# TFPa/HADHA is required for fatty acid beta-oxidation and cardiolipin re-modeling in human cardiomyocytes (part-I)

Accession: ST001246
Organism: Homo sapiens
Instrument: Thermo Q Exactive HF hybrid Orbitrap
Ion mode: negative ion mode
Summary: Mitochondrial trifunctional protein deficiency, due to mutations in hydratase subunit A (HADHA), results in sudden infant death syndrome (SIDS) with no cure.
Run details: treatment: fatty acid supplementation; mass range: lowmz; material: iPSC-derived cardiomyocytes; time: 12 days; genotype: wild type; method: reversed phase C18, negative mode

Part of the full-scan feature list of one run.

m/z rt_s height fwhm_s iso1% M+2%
919.7112 654 1.3e5 11 - -
212.0503 654 1.4e5 5 - -
212.0556 655 2.6e5 4 - -
132.0555 655 2.4e5 26 - -
212.0967 655 1.4e5 9 - -
143.9903 655 2.9e5 7 - -
212.0157 656 6.9e5 3 - -
116.9196 656 2.6e5 13 - -
493.3599 656 2.3e5 11 - -
134.0460 656 2.0e5 16 - -
212.1301 657 7.4e5 3 - -
316.9844 657 1.1e5 4 - -
101.9325 657 9.8e5 2 - -
130.0399 657 3.1e5 34 - -
116.9273 658 8.4e5 4 - -
139.0059 658 6.4e5 14 - -
212.9257 658 1.8e5 4 - -
211.2287 658 1.8e5 4 - -
508.3759 658 1.2e5 3 - -
212.1334 659 6.3e5 2 - -
220.0198 659 1.9e5 21 - -
208.3510 659 1.5e5 7 - -
212.1285 660 6.7e5 2 7 -
160.9786 660 1.2e5 2 - -
116.9277 661 8.0e5 3 - -
481.3310 661 1.8e5 5 - -
508.3501 661 1.3e5 3 - -
102.9307 661 3.0e5 23 - -
805.6248 662 1.2e5 3 - -
363.2575 663 2.3e5 7 - -
134.0460 663 2.3e5 12 - -
620.4647 663 1.6e5 7 - -
212.1336 663 5.9e5 5 - -
141.0522 663 4.1e5 14 - -
132.0192 663 3.3e5 22 - -
223.9844 663 1.2e5 6 - -
159.9854 663 1.2e5 2 - -
391.4289 664 1.2e5 8 - -
144.0267 664 2.4e5 6 - -
151.0390 664 2.1e5 9 - -
101.9796 664 1.5e5 3 - -
300.1270 664 1.2e5 6 - -
508.3765 665 1.7e5 7 - -
393.2952 665 7.7e5 22 - -
819.6411 665 2.9e5 8 63 -
933.7280 665 2.4e5 6 89 57
465.3250 665 2.4e5 13 41 -
777.5939 665 1.6e5 5 63 -
125.0420 665 1.4e5 4 - -
303.2331 665 1.4e5 2 - -
578.4174 665 1.4e5 3 - -
212.0933 666 2.5e5 24 - -
157.9697 666 2.0e5 6 - -
330.9637 666 1.8e5 5 - -
921.7705 666 1.4e5 2 41 -
240.1059 666 1.3e5 5 - -
199.1699 666 1.2e5 6 - -
297.2799 666 1.2e5 3 - -
212.0209 666 5.8e5 7 - -
619.4621 666 2.8e5 17 - -
359.1535 666 2.8e5 18 - -
394.2879 666 2.2e5 7 - -
391.2588 666 2.2e5 9 - -
117.0077 666 1.3e5 4 - -
212.0967 666 1.2e5 2 - -
204.9400 666 1.2e5 3 - -
391.4337 666 1.2e5 7 - -
209.0666 666 1.1e5 3 - -
311.2956 667 1.8e5 9 - -
351.2520 667 1.7e5 4 - -
294.1795 667 1.6e5 9 - -
533.4066 667 1.3e5 2 - -
323.2205 667 1.2e5 7 - -
212.1000 667 1.2e5 6 - -
208.3518 668 1.5e5 20 - -
166.9929 668 1.3e5 13 - -
114.9351 668 2.4e5 32 - -
389.2912 668 1.3e5 8 - -
212.0556 668 2.6e5 13 - -
145.0506 668 1.5e5 8 - -
345.1375 668 1.3e5 4 - -
212.1344 669 5.3e5 3 - -
132.0556 670 3.2e5 15 - -
185.9105 670 1.7e5 10 - -
159.9854 670 1.5e5 5 - -
349.2416 670 1.3e5 6 - -
243.9530 671 7.7e5 18 - -
185.0814 671 1.3e5 6 - -
212.1295 671 8.0e5 8 - -
267.2330 671 1.2e5 3 - -
241.1079 672 1.4e5 10 - -
105.0446 672 1.2e5 7 - -
317.1606 672 1.5e5 4 - -
403.3069 672 1.4e5 5 - -
577.4152 673 2.8e5 15 - -
158.9382 673 2.1e5 5 - -
508.3763 673 1.8e5 5 - -
620.4642 673 1.7e5 2 - -
365.2675 673 1.7e5 6 - -
892.6829 673 1.7e5 2 - -
605.4471 673 1.2e5 6 - -
473.2184 673 1.2e5 3 - -
141.0521 673 3.7e5 4 - -
212.0179 674 8.0e5 29 11 -
391.1487 674 1.2e5 4 - -
212.0208 674 6.1e5 5 - -
226.9627 674 1.2e5 9 - -
212.0146 675 4.5e5 6 20 -
132.0192 675 3.3e5 44 - -
150.0009 675 2.7e5 70 - -
122.0348 675 1.7e5 4 - -
1115.8939 675 1.3e5 6 - -
285.2707 675 1.2e5 2 - -
220.0197 677 2.4e5 19 - -
469.2659 677 1.4e5 11 - -
148.0506 677 1.3e5 3 - -
208.3539 677 1.2e5 7 - -
805.6250 677 1.2e5 5 79 -
116.9273 677 9.4e5 3 - -
116.9197 678 2.9e5 24 - -
118.9683 678 2.0e5 37 - -
156.9801 678 6.3e5 43 - -
266.9630 678 1.3e5 6 - -
481.3310 679 2.1e5 8 - -
192.9579 679 1.4e5 3 - -
159.9780 680 4.2e5 28 - -
370.2441 680 2.3e5 19 - -
133.0396 680 1.3e5 3 - -
439.2838 680 1.2e5 5 - -
919.7116 680 1.4e5 10 - -
508.3500 680 1.3e5 5 - -
212.0490 680 1.1e5 8 - -
212.1291 681 7.1e5 5 - -
473.2825 681 1.5e5 4 - -
212.0557 681 2.5e5 9 - -
211.2282 682 1.8e5 6 - -
212.9261 682 1.8e5 5 - -
172.9571 682 1.3e5 2 - -
216.9336 682 1.8e5 19 - -
394.2632 683 5.7e5 25 22 -
102.9307 683 3.0e5 23 - -
117.9275 683 1.4e5 9 - -
920.7147 683 1.2e5 5 - -
116.9713 683 6.0e5 69 - -
493.3588 683 1.7e5 2 - -
240.9785 683 1.4e5 3 - -
329.1913 684 1.3e5 6 - -
212.1320 684 7.9e5 9 - -
215.8964 685 1.4e5 5 - -
134.0461 686 2.2e5 7 - -
469.2657 686 1.4e5 3 - -
420.3232 687 4.7e5 8 - -
223.0198 687 4.1e5 112 - -
141.0521 687 3.7e5 7 - -
130.0399 687 2.8e5 40 - -
389.2911 687 1.5e5 7 - -
116.9197 687 3.0e5 10 - -
820.6435 687 1.9e5 5 - -
891.6796 687 1.9e5 2 65 -
157.9697 687 1.5e5 4 - -
705.5541 687 1.5e5 6 - -
305.0231 687 1.4e5 6 - -
306.9560 687 1.3e5 5 - -
1115.8948 687 1.2e5 6 - -
334.9506 687 1.2e5 4 - -
211.2293 688 1.8e5 4 - -
349.2416 688 1.2e5 4 - -
212.0156 689 6.5e5 4 - -
160.9729 689 3.8e5 25 - -
819.6412 689 2.4e5 8 - -
282.2521 689 1.6e5 6 - -
227.0923 689 1.6e5 6 - -
144.0267 689 1.4e5 5 - -
373.0110 689 1.2e5 3 - -
212.0981 689 1.4e5 12 - -
119.9458 690 6.4e5 13 - -
139.0060 690 7.3e5 34 - -
212.0933 690 2.9e5 7 - -
119.0239 690 1.8e5 8 - -
185.9105 690 1.4e5 3 - -
311.2957 690 1.3e5 7 - -
284.9906 691 2.6e5 50 - -
114.9351 691 2.2e5 7 - -
508.3760 692 1.8e5 3 - -
128.0342 692 1.5e5 5 - -
208.3534 692 1.5e5 9 - -
361.1871 692 1.4e5 3 - -
266.9631 692 1.2e5 8 - -
303.1450 692 1.2e5 14 - -
135.0347 692 2.0e5 7 - -
215.8962 692 1.5e5 4 - -
240.1059 692 1.4e5 3 - -
172.9934 692 1.3e5 2 - -
187.0968 692 1.3e5 7 - -
330.9637 693 2.9e5 8 - -
174.9542 693 2.2e5 9 - -
391.2590 693 1.7e5 7 - -
199.1698 693 1.4e5 4 - -
148.0506 693 1.4e5 7 - -
141.0473 693 1.3e5 8 - -
157.0109 693 1.3e5 2 - -
138.0185 693 1.3e5 7 - -
344.9791 693 4.5e5 9 - -
143.0703 693 1.4e5 7 - -
231.0525 694 2.2e5 7 - -
212.9267 694 2.0e5 5 - -
305.1607 694 1.9e5 6 - -
156.9899 694 1.8e5 8 - -
143.0201 694 1.8e5 22 - -
102.9556 694 2.9e5 66 - -
198.0588 694 1.8e5 12 - -
139.0754 694 1.3e5 4 - -
166.0321 695 7.1e5 7 - -
333.1555 695 2.7e5 6 - -
383.1745 695 2.6e5 10 - -
337.2364 695 2.4e5 2 - -
391.3189 695 2.3e5 6 - -
341.1278 695 2.1e5 9 - -
407.1921 695 1.7e5 3 - -
363.2026 695 1.7e5 5 - -
375.2027 695 1.5e5 5 - -
453.2345 695 1.4e5 4 - -
243.1237 695 1.4e5 4 - -
419.2290 695 1.4e5 6 - -
258.0800 695 1.4e5 5 - -
287.1144 695 1.3e5 4 - -
173.0815 695 1.3e5 2 - -
348.9665 695 1.2e5 2 - -
449.2395 695 1.2e5 6 - -
185.0422 695 1.2e5 8 - -
141.0522 695 4.9e5 5 - -
241.1079 695 2.3e5 9 - -
209.0667 695 1.8e5 4 - -
347.1710 695 1.5e5 6 - -
141.0222 695 1.3e5 3 - -
331.1766 695 1.2e5 5 - -
331.0001 695 1.1e5 11 - -
269.0884 695 8.7e5 7 - -
277.0281 695 2.5e5 7 - -
317.1607 695 2.3e5 7 - -
197.0480 695 2.0e5 6 - -
274.1814 695 1.9e5 5 - -
232.0449 695 1.8e5 6 - -
226.0540 695 1.2e5 4 - -
185.0813 696 1.6e5 8 - -
212.0186 696 8.2e5 14 - -
255.0727 696 3.2e5 7 - -
140.9852 696 2.2e5 7 - -
246.0613 696 2.1e5 5 - -
321.1556 696 1.9e5 6 - -
256.9593 696 1.4e5 7 - -
316.1041 697 5.8e5 14 11 -
141.0522 697 5.3e5 5 - -
209.0040 697 4.5e5 105 - -
358.9949 697 4.4e5 7 - -
143.9904 697 3.8e5 54 - -
194.9880 697 3.6e5 74 - -
298.1300 697 3.5e5 26 - -
379.1976 697 3.4e5 5 - -
323.2207 697 2.7e5 2 - -
337.3114 697 2.3e5 4 - -
259.1188 697 2.3e5 8 - -
172.9571 697 1.9e5 6 - -
291.0438 697 1.9e5 18 - -
252.9473 697 1.7e5 6 - -
373.0107 697 1.5e5 7 - -
215.8988 697 1.5e5 21 - -
273.1346 697 1.5e5 3 - -
122.0348 697 1.4e5 9 - -
426.9822 697 1.3e5 5 - -
373.1869 697 1.3e5 8 - -
405.2131 697 1.2e5 4 - -
315.1452 697 1.2e5 4 - -
349.2416 697 1.2e5 2 - -
154.9952 697 1.1e5 4 - -
417.2130 697 1.1e5 4 - -
276.9917 697 8.0e5 14 - -
212.1281 697 6.1e5 7 - -
291.0075 697 4.6e5 43 - -
226.0903 697 3.6e5 9 - -
351.2518 697 2.8e5 5 - -
294.1795 697 2.7e5 4 - -
363.2575 697 2.6e5 11 - -
365.2674 697 2.6e5 8 - -
395.1923 697 2.0e5 1 - -
256.0830 697 1.9e5 7 - -
412.9671 697 1.9e5 2 - -
248.9604 697 1.9e5 7 - -
437.2393 697 1.7e5 3 - -
435.2240 697 1.5e5 2 - -
180.9723 697 1.5e5 3 - -
352.2130 697 1.4e5 7 - -
587.5085 697 1.4e5 5 - -
171.0663 697 1.4e5 2 - -
359.1713 697 1.4e5 2 - -
245.1031 697 1.3e5 4 - -
316.9844 698 1.5e5 8 - -
212.0557 698 2.9e5 8 - -
114.9351 698 2.0e5 9 - -
211.2270 699 1.6e5 4 - -
212.1004 699 1.5e5 7 - -
465.3258 699 2.7e5 11 - -
121.9428 699 2.6e5 15 - -
185.9105 699 2.0e5 2 - -
403.3068 699 1.7e5 2 - -
144.0267 699 1.7e5 4 - -
508.3768 699 1.6e5 4 - -
159.9853 699 1.2e5 3 - -
116.9197 701 2.8e5 11 - -
208.3512 701 1.5e5 2 - -
492.3623 702 8.0e5 24 - -
450.3154 702 4.2e5 26 - -
120.0555 702 2.7e5 15 - -
130.0399 702 2.5e5 17 - -
335.0514 702 1.3e5 2 - -
226.9627 703 1.2e5 3 - -
469.2658 703 1.2e5 10 - -
395.2657 703 1.2e5 5 - -
116.9273 703 8.7e5 4 - -
493.3595 703 1.9e5 8 - -
299.0064 703 1.7e5 3 - -
305.0231 703 1.3e5 5 - -
345.1373 703 1.3e5 7 - -
212.0934 703 2.6e5 31 - -
156.9899 704 1.3e5 13 - -
150.0009 705 2.6e5 10 - -
142.0399 705 1.4e5 4 - -
212.0154 705 7.2e5 2 - -
174.9540 705 1.6e5 5 - -
212.1324 706 7.4e5 9 14 -
114.9351 706 1.8e5 10 - -
211.2269 706 1.7e5 3 - -
329.1912 706 1.5e5 5 - -
212.0194 707 7.5e5 3 - -
212.0590 708 3.9e5 18 - -
139.0059 708 7.7e5 5 - -
299.0062 708 1.8e5 4 - -
212.0966 708 1.3e5 6 - -
891.6802 708 1.3e5 5 - -
303.2330 708 1.1e5 3 - -
118.9683 709 1.9e5 25 - -
1001.8070 709 1.8e5 7 - -
208.3529 710 1.5e5 11 - -
212.0157 710 6.7e5 4 - -
212.0900 710 5.0e5 93 - -
192.9578 711 1.3e5 4 - -
215.8969 712 1.5e5 8 - -
106.0398 712 2.4e5 15 - -
135.0348 712 1.4e5 10 - -
394.2632 712 6.0e5 44 - -
211.2291 712 1.8e5 2 - -
212.0226 712 1.8e5 5 - -
212.1326 714 7.6e5 4 - -
119.9458 714 6.5e5 13 - -
819.6406 714 3.1e5 17 - -
777.5935 714 1.7e5 5 71 -
1002.8104 714 1.4e5 10 35 -
379.1973 714 1.4e5 5 - -
391.4318 714 1.3e5 12 - -
805.6246 714 1.3e5 4 - -
391.3187 715 1.7e5 5 - -
508.3758 715 1.5e5 6 - -
208.3505 715 1.4e5 5 - -
244.9528 715 1.1e5 3 - -
140.9851 715 1.4e5 3 - -
215.8993 715 1.4e5 4 - -
255.0725 716 1.4e5 3 - -
102.9556 716 1.7e5 9 - -
340.9402 717 1.2e5 6 - -
383.1745 718 1.8e5 6 - -
204.9398 718 1.3e5 2 - -
258.0801 718 1.2e5 4 - -
820.6432 718 2.3e5 7 - -
891.6798 718 1.8e5 5 - -
578.4178 718 1.3e5 5 - -
605.4468 718 1.2e5 3 - -
871.9227 718 1.2e5 5 - -
143.9904 718 2.6e5 27 - -
933.7268 718 1.9e5 2 70 -
705.5537 718 1.7e5 5 - -
208.3537 718 1.3e5 4 - -
391.4263 718 1.1e5 6 - -
130.9506 719 1.2e5 3 - -
212.1016 719 1.2e5 5 - -
615.5399 720 1.2e5 6 - -
212.0167 721 7.4e5 4 - -
240.9784 721 1.8e5 17 - -
391.2591 721 1.6e5 15 - -
1074.8494 722 1.8e5 12 - -
208.3507 723 1.4e5 15 - -
215.8997 723 1.3e5 5 - -
159.0106 723 1.2e5 7 - -
158.9825 724 1.3e5 10 - -
1013.8265 724 1.4e5 12 - -
934.7303 724 1.3e5 4 - -
619.4622 725 3.0e5 24 48 -
577.4152 725 2.7e5 18 - -
337.2363 725 2.3e5 26 - -
208.3539 725 1.2e5 3 - -
100.9507 725 1.2e5 8 - -
